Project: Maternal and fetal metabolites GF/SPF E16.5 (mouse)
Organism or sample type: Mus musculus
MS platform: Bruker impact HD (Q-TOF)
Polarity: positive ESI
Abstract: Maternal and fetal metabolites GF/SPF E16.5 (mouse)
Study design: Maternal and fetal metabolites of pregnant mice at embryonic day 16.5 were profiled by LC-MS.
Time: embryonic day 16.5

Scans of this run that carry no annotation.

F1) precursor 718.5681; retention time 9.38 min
184.0729 (100), 185.0755 (10), 577.5208 (22), 578.5218 (8), 718.5663 (24)

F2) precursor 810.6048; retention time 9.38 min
124.9988 (4), 184.0726 (100), 185.0802 (5), 625.5195 (9), 806.5582 (6), 807.5623 (9), 808.5967 (8), 810.5989 (30)

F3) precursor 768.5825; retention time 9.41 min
99.0641 (5), 99.1200 (5), 105.0702 (5), 105.1051 (5), 146.9806 (8), 184.0716 (100), 186.0730 (5), 214.9922 (5), 239.2507 (7), 306.1340 (6), 341.3119 (8), 360.3259 (5), 386.8317 (4), 487.0681 (4), 563.5114 (6), 577.5277 (5), 596.9196 (5), 627.5357 (29), 628.5424 (27), 629.5485 (15), 630.5402 (11), 765.4896 (5)

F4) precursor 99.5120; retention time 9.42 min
88.0042 (9), 88.5043 (8), 90.5028 (6), 92.9495 (9), 96.5094 (10), 97.0098 (29), 99.5118 (100)

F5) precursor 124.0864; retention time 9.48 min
83.0606 (6), 115.9652 (6), 124.0864 (100)

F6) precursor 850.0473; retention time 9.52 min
147.1194 (6), 155.1851 (4), 182.9669 (8), 184.0731 (19), 299.2620 (4), 305.9793 (5), 311.3077 (5), 431.1513 (6), 433.7820 (4), 451.9525 (6), 471.9591 (5), 600.1376 (5), 667.5442 (5), 675.9766 (9), 800.5848 (6), 808.0062 (100), 809.0087 (14), 814.5077 (5), 835.4826 (5), 848.4704 (6), 848.5283 (4), 850.0450 (35)

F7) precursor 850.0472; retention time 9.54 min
184.0728 (26), 248.9189 (5), 268.0087 (5), 283.9982 (18), 298.1406 (7), 305.9432 (6), 305.9795 (10), 357.9531 (5), 365.9198 (6), 543.9639 (6), 549.4794 (5), 655.9685 (5), 675.9761 (11), 734.5765 (5), 808.0051 (100), 809.0067 (20), 810.5054 (5), 834.4899 (15), 835.4828 (5), 835.5984 (6), 846.5851 (6), 850.0478 (75)

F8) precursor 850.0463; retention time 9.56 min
162.9521 (6), 184.0705 (12), 250.9192 (6), 268.0073 (6), 284.0031 (11), 305.9904 (7), 315.0572 (6), 319.9424 (6), 328.9666 (9), 346.9937 (6), 466.3213 (6), 478.3327 (10), 551.5010 (8), 675.9743 (9), 801.8561 (6), 807.9995 (100), 809.0082 (32), 832.5862 (9), 836.4867 (7), 847.0308 (6), 847.5065 (11), 850.0424 (38)

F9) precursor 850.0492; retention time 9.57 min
184.0708 (26), 237.9665 (6), 245.9373 (7), 283.9965 (14), 297.0092 (6), 340.9341 (6), 411.9324 (7), 478.9967 (6), 551.5065 (6), 577.5071 (6), 675.9752 (33), 676.9846 (8), 695.9866 (7), 714.3030 (6), 806.3820 (7), 808.0018 (100), 809.0020 (23), 811.5964 (7), 834.4907 (8), 835.4933 (7), 847.4896 (7), 850.0487 (38)

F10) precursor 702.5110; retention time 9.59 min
184.0724 (100), 185.0784 (9), 313.2763 (11), 314.2711 (6), 339.2905 (6), 390.2771 (4), 561.5181 (3), 702.5034 (24)

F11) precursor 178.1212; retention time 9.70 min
119.0484 (40), 135.9226 (6), 136.9264 (8), 137.9198 (13), 158.9599 (6), 178.1209 (100)

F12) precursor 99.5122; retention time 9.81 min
88.0050 (100), 90.9499 (29), 97.0095 (94)
